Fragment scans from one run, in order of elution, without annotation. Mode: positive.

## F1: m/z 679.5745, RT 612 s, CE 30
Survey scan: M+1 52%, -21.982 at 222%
[94.9685] 7
[96.0400] 8
[100.1124] 23
[162.0276] 8
[215.9811] 7
[381.3830] 27
[397.3777] 17
[404.9755] 8
[509.9179] 9
[604.6733] 8
[679.5739] 100

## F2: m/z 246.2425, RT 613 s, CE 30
[55.9860] 5
[84.9600] 23
[94.0081] 5
[95.8864] 5
[96.0710] 5
[118.0359] 5
[125.9860] 6
[164.0393] 4
[188.0338] 5
[246.2422] 100

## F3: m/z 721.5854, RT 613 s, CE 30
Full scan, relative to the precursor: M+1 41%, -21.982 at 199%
[184.0731] 19
[224.7394] 14
[239.2642] 15
[284.2545] 13
[316.8931] 14
[448.8784] 17
[535.1267] 16
[721.5847] 100

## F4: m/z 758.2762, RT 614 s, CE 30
[60.0813] 3
[73.0472] 2
[86.0968] 5
[91.0579] 4
[121.0413] 2
[184.0730] 100
[185.0765] 24
[186.0775] 7
[223.0634] 6
[285.0092] 3
[355.0687] 7
[359.0282] 4
[407.1175] 3
[551.2121] 3

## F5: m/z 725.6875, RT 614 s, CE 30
[62.0776] 16
[100.1122] 54
[112.1162] 25
[131.9257] 18
[161.9932] 16
[184.0730] 87
[185.2332] 17
[245.3068] 21
[261.2861] 18
[364.3549] 34
[381.3823] 100
[384.3260] 35
[573.1100] 19
[645.6237] 35
[662.8309] 22

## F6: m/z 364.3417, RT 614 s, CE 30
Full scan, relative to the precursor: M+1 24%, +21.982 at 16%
[64.0802] 37
[69.9332] 28
[89.0601] 100
[111.9835] 29
[151.0963] 62
[173.1663] 27
[215.8859] 29
[224.7567] 30
[322.2734] 35
[344.1862] 31

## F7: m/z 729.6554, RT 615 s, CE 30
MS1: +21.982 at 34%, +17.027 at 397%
[91.9482] 24
[95.9406] 29
[115.8525] 25
[121.1144] 23
[131.0856] 29
[145.9759] 25
[152.0879] 23
[192.7777] 22
[218.9222] 25
[262.7783] 23
[293.9327] 25
[384.3264] 100
[386.3424] 50
[387.1981] 25
[412.3564] 54
[645.3052] 27

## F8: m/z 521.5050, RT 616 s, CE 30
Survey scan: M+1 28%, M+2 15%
[64.9291] 7
[68.9113] 7
[69.0453] 81
[92.1040] 7
[98.0219] 6
[108.0648] 7
[186.0366] 8
[209.8455] 8
[232.1793] 7
[345.7854] 8
[401.6780] 8
[521.5040] 100

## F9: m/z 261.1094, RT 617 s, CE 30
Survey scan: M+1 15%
[61.9430] 2
[89.9368] 2
[261.1092] 100

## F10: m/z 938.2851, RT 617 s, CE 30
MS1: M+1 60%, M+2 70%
[73.0473] 13
[86.0563] 8
[91.0576] 17
[101.1174] 9
[210.9950] 17
[211.0073] 100
[355.0681] 25
[359.0275] 28
[482.3972] 10
[727.0068] 11

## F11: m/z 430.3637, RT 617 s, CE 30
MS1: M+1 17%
[51.1754] 25
[52.3928] 25
[56.2546] 20
[68.5268] 23
[73.2839] 21
[99.6723] 26
[110.2383] 21
[171.0950] 26
[213.7980] 100
[239.6003] 22
[262.5844] 25
[273.0514] 24
[302.5577] 25

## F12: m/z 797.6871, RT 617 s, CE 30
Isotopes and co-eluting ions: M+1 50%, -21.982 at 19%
[62.8900] 2
[68.0864] 3
[97.0762] 100
[312.0184] 3
[334.7038] 2
[342.3011] 2
[357.0694] 2
[380.8366] 3
[441.8013] 3
[450.8009] 3
[541.5997] 3

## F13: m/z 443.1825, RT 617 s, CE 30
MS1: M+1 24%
[96.9419] 16
[167.0639] 19
[210.8550] 19
[210.8807] 66
[210.8980] 96
[232.2778] 15
[301.7122] 17
[338.2607] 18
[384.9655] 16
[443.1807] 100

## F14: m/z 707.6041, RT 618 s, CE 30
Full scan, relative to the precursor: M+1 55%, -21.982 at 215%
[158.8721] 6
[161.9639] 6
[163.9399] 6
[189.8604] 6
[329.2449] 6
[333.0451] 6
[371.3286] 6
[515.7967] 6
[700.1919] 11
[707.6045] 100

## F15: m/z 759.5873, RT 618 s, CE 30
[57.0706] 5
[59.0610] 100
[64.0795] 4
[67.0547] 3
[71.0861] 4
[73.0475] 5
[91.0578] 6
[95.0857] 5
[147.9276] 3
[184.0733] 13
[185.0768] 6
[186.0774] 4
[191.9395] 4
[223.9707] 3
[263.0000] 3
[285.0085] 6
[355.0692] 7
[356.0692] 6
[359.0271] 4
[360.0285] 5
[570.5486] 17
[656.3939] 4
[656.4609] 4
[745.0476] 4

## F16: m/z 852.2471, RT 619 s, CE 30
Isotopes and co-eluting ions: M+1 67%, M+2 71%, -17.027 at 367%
[60.0546] 21
[73.0472] 79
[83.9443] 23
[91.0578] 44
[109.9150] 25
[119.1402] 19
[167.0553] 32
[175.2288] 21
[223.0621] 29
[232.2134] 24
[281.0504] 26
[283.0187] 42
[285.0085] 60
[286.0070] 22
[299.0611] 94
[355.0685] 100
[359.0280] 62
[360.6699] 23
[448.2316] 23
[504.8536] 24

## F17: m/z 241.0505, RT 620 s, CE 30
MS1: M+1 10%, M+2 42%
[56.9141] 12
[61.0641] 13
[107.0564] 11
[161.8703] 13
[162.9924] 20
[177.0081] 100
[213.7495] 30
[228.1115] 15
[241.0503] 97

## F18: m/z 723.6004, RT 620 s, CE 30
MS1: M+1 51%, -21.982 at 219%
[106.0062] 1
[137.8445] 1
[210.0343] 5
[210.0472] 12
[225.8315] 1
[237.1231] 1
[261.1863] 1
[278.1506] 1
[288.0428] 1
[323.3192] 1
[358.4285] 1
[371.7393] 1
[378.8473] 1
[386.2643] 1
[396.0079] 1
[723.5994] 100

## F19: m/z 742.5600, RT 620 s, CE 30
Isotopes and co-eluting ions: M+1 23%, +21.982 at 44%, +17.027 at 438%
[57.0705] 100
[71.0860] 52
[83.0860] 67
[95.0858] 77
[108.8609] 58
[116.8444] 53
[135.1166] 65
[146.9586] 62
[174.9456] 65
[184.0731] 50
[254.7193] 47
[332.1732] 55
[512.8328] 48

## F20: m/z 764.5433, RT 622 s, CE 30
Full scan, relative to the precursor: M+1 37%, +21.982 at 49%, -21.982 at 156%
[54.0200] 3
[96.1347] 3
[102.0168] 3
[172.9525] 3
[184.0734] 6
[195.0025] 100
[218.8484] 4
[228.9423] 4
[299.6965] 3
[542.3293] 3
[570.5468] 6

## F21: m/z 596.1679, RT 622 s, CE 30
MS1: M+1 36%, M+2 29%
[68.9857] 29
[73.0474] 76
[80.8731] 33
[91.0579] 83
[125.9217] 37
[167.0552] 55
[235.2653] 34
[239.0945] 49
[278.2556] 38
[285.0098] 64
[299.0614] 83
[326.3380] 32
[348.3809] 32
[355.0698] 100
[380.8662] 32
[383.7362] 32
[396.4433] 33
[467.1715] 35
[521.4457] 34
[558.5504] 41

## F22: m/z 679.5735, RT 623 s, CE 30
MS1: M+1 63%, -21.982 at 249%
[61.0049] 8
[80.8753] 10
[100.1123] 24
[164.9037] 9
[361.8783] 9
[380.3509] 9
[381.3835] 25
[397.3781] 15
[489.4948] 8
[679.5737] 100

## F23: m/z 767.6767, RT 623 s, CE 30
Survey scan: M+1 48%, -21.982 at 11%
[64.0452] 4
[67.9685] 4
[79.0364] 4
[83.0608] 100
[103.9000] 4
[160.0925] 4
[180.1929] 4
[242.2543] 4
[294.1701] 4
[358.9720] 4
[384.3266] 6
[386.3439] 4
[454.1776] 4
[547.8202] 4
[548.3306] 4
[600.6562] 5
[605.7820] 5
[690.8333] 3
[710.9307] 5

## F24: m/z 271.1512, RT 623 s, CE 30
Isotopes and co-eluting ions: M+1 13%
[153.9640] 2
[167.1039] 7
[202.9848] 2
[211.0932] 13
[211.1870] 8
[211.1999] 17
[229.1044] 17
[271.1508] 100

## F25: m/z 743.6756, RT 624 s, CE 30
[57.0706] 6
[59.0610] 100
[76.0986] 4
[81.0702] 5
[95.0859] 7
[161.8458] 5
[192.1141] 4
[262.0312] 5
[304.2864] 4
[384.3246] 4
[400.3209] 4
[422.9335] 4
[571.5493] 11
[630.8638] 4
[685.2972] 5
[699.8958] 5
[707.5761] 5

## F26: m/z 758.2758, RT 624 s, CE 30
[56.0150] 6
[61.8859] 5
[73.0473] 16
[73.9234] 6
[74.0969] 67
[74.9580] 6
[87.9789] 5
[91.0578] 18
[122.8536] 6
[184.0731] 100
[185.0768] 25
[186.0775] 8
[214.1730] 7
[223.0637] 19
[285.0097] 12
[299.0612] 14
[345.1928] 6
[355.0689] 28
[359.0284] 21
[384.3252] 8
[425.6721] 7
[460.0640] 8
[465.0274] 6
[514.3732] 7

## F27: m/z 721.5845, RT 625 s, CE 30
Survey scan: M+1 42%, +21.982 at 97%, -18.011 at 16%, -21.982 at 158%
[61.9557] 16
[154.8212] 18
[192.9085] 18
[380.4426] 19
[403.7340] 18
[642.2875] 17
[721.5817] 100

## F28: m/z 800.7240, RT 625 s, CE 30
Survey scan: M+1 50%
[58.0657] 73
[67.0938] 8
[70.9062] 6
[116.1070] 100
[140.1228] 7
[179.0846] 8
[227.1735] 6
[320.1582] 7
[369.3781] 7
[384.3258] 19
[386.3412] 23
[556.2240] 8
[699.2277] 11
[741.1094] 10

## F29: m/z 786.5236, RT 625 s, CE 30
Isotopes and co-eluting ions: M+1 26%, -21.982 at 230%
[68.9344] 4
[69.9372] 4
[102.0916] 26
[108.8452] 4
[151.8807] 5
[176.9926] 7
[184.0729] 12
[198.9738] 100
[250.8292] 4
[313.7157] 4
[384.3255] 18
[386.3412] 21
[433.4081] 5
[486.4265] 5

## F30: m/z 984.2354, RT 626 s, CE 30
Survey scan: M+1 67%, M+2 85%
[73.0473] 100
[91.0577] 73
[114.0734] 15
[149.0445] 32
[167.0551] 53
[213.9496] 6
[221.0840] 11
[223.0632] 29
[225.0422] 25
[239.0939] 31
[268.9778] 9
[281.0505] 11
[285.0089] 72
[299.0610] 84
[341.0165] 11
[344.9753] 22
[355.0689] 98
[359.0272] 91
[384.3250] 17
[400.9822] 13
[415.0365] 11
[418.9939] 24
[429.0868] 9
[460.9515] 11
[475.0021] 14
[534.9682] 7
[603.7324] 5
[699.7047] 8

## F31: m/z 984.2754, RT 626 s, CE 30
[73.0473] 100
[91.0577] 77
[114.0734] 15
[149.0448] 35
[167.0550] 58
[211.8179] 33
[221.0842] 14
[223.0632] 21
[225.0421] 25
[239.0945] 27
[281.0512] 14
[285.0089] 69
[299.0609] 91
[341.0176] 17
[344.9752] 8
[355.0691] 94
[359.0276] 88
[373.0795] 6
[384.3248] 11
[400.9829] 11
[415.0362] 13
[418.9937] 21
[460.9506] 13
[478.9608] 7
[560.1271] 5
[708.4969] 5
[752.7056] 5
[976.1019] 6

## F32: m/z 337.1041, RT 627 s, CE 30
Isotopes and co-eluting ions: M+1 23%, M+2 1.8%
[66.3220] 7
[70.4288] 6
[119.5182] 5
[126.0928] 6
[132.5051] 6
[213.2741] 23
[213.2867] 14
[268.6346] 6
[302.5643] 9
[316.9106] 6
[337.1037] 100

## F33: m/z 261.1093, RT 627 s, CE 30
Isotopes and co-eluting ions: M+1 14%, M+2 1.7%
[62.9823] 2
[66.9695] 3
[117.0242] 3
[139.8253] 2
[213.9322] 14
[261.1093] 100

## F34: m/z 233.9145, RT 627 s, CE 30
[147.9638] 13
[187.8828] 46
[210.8983] 100

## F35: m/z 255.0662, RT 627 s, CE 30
[79.9040] 12
[97.0337] 13
[121.9661] 24
[123.9641] 39
[128.8645] 19
[147.8975] 13
[161.8649] 13
[163.9389] 13
[177.0082] 66
[187.9013] 33
[191.0244] 16
[231.8911] 26
[255.0667] 100

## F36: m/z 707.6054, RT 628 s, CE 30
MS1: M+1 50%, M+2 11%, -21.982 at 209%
[78.6208] 3
[78.6237] 1
[176.8981] 1
[210.6275] 4
[210.6409] 1
[707.6042] 100

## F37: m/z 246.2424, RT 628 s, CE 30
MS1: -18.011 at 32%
[84.9601] 18
[125.9867] 9
[182.9967] 5
[246.2424] 100

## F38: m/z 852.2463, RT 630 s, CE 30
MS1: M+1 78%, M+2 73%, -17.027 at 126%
[73.0473] 75
[91.0577] 70
[92.9421] 5
[105.8975] 4
[114.0735] 8
[115.9893] 5
[136.1275] 5
[149.0445] 10
[167.0554] 20
[222.0960] 4
[223.0633] 23
[225.0426] 17
[239.0946] 5
[268.9776] 6
[281.0504] 13
[285.0089] 69
[299.0610] 67
[341.0168] 12
[353.3020] 6
[355.0692] 100
[359.0275] 73
[429.0902] 5
[548.8975] 5
[609.2788] 5

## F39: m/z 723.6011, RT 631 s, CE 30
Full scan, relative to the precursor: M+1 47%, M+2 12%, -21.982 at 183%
[59.0610] 3
[70.9161] 1
[79.8929] 1
[178.0202] 1
[219.9528] 1
[322.3128] 1
[472.1451] 1
[699.8381] 2
[723.5995] 100

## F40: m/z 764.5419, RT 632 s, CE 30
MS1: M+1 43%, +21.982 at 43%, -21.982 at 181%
[81.0704] 2
[95.0855] 4
[176.9919] 3
[195.0025] 100
[210.1114] 28
[570.5459] 6

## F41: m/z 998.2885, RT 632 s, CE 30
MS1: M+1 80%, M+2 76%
[73.0473] 57
[91.0577] 38
[131.8964] 12
[167.0552] 30
[212.0349] 14
[212.0445] 24
[212.0558] 100
[223.0635] 15
[234.8831] 14
[281.0479] 16
[285.0088] 62
[299.0612] 44
[355.0687] 77
[359.0266] 72
[363.4297] 13
[477.4225] 14
[690.9086] 16
[823.2233] 14
[836.7153] 18

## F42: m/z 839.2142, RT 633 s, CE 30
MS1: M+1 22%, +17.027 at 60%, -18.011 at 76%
[73.0474] 11
[91.0576] 23
[151.9001] 8
[181.9337] 9
[210.1138] 35
[210.1264] 100
[285.0091] 9
[300.0613] 10
[355.0672] 12
[357.0663] 10
[361.0251] 10
[577.5171] 9
[618.9158] 11

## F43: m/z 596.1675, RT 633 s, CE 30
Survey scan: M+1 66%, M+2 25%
[61.9778] 11
[73.0474] 21
[91.0577] 20
[149.0443] 13
[161.8560] 9
[199.1205] 9
[210.0995] 35
[210.1145] 100
[210.1264] 19
[210.1376] 12
[239.0947] 23
[285.0092] 27
[299.0608] 24
[329.6534] 9
[333.0001] 9
[340.7375] 9
[352.9133] 9
[355.0695] 35
[478.8514] 8
[517.3408] 10
[539.3442] 8

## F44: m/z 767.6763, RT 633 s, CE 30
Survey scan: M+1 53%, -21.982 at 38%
[83.0608] 100
[384.3241] 4
[386.3408] 6

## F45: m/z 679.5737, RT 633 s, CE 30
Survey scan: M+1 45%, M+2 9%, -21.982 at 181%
[61.9952] 8
[100.1123] 30
[111.9893] 7
[139.9849] 8
[299.3133] 7
[312.9604] 7
[381.3823] 20
[392.2688] 7
[394.2820] 8
[397.3779] 18
[456.2223] 8
[466.6831] 8
[470.4805] 8
[530.7947] 8
[538.2626] 8
[547.9087] 9
[679.5734] 100

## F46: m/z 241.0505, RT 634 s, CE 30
[56.0816] 11
[162.9926] 13
[177.0078] 74
[241.0505] 100

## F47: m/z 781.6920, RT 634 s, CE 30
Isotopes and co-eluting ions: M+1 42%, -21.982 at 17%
[97.0763] 100
[184.0731] 15

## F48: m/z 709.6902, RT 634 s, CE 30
[69.9913] 16
[78.0026] 20
[95.8587] 18
[100.1123] 81
[151.8843] 19
[161.9129] 24
[366.3717] 26
[381.3826] 100
[383.3979] 87
[425.2602] 24
[456.8257] 20
[508.2570] 19
[647.6434] 21

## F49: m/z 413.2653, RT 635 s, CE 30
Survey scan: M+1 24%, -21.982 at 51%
[50.9083] 16
[108.0307] 18
[161.9025] 16
[211.8958] 46
[211.9081] 100
[259.0502] 22
[331.1815] 17
[393.2088] 18
[407.9846] 16
[413.2665] 29

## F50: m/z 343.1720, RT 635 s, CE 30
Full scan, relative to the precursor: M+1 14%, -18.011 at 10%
[51.9863] 12
[93.9924] 11
[96.0549] 24
[105.0337] 44
[153.1988] 11
[161.9119] 13
[163.0749] 100
[172.8227] 11
[211.0935] 26
[241.0680] 18
[263.9182] 11
[283.1146] 35
[294.3353] 11
[301.0583] 12
[301.1260] 32
[324.9037] 11
[343.1720] 58

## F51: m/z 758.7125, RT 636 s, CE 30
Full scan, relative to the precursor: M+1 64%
[74.0969] 100
[86.0968] 3
[161.8926] 3
[184.0730] 48
[185.0768] 9
[186.0775] 3
[384.3254] 8
[386.3410] 13
[569.5393] 4

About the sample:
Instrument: Thermo Q Exactive HF-X Orbitrap
Run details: run type: pooled QC; method: reversed phase C30, polarity switching; sample source: Plasma VLDL Fraction; chromatography: Reversed phase; Thermo Accucore C30 (150 x 2.1 mm, 2.6 µm); material: Blood (plasma); sec fraction: QC Pool
Project: Lipidomics characterization from plasma VLDL fractions isolated from human PNPLA3 wild type and human PNPLA3(I148M) knock in mice.
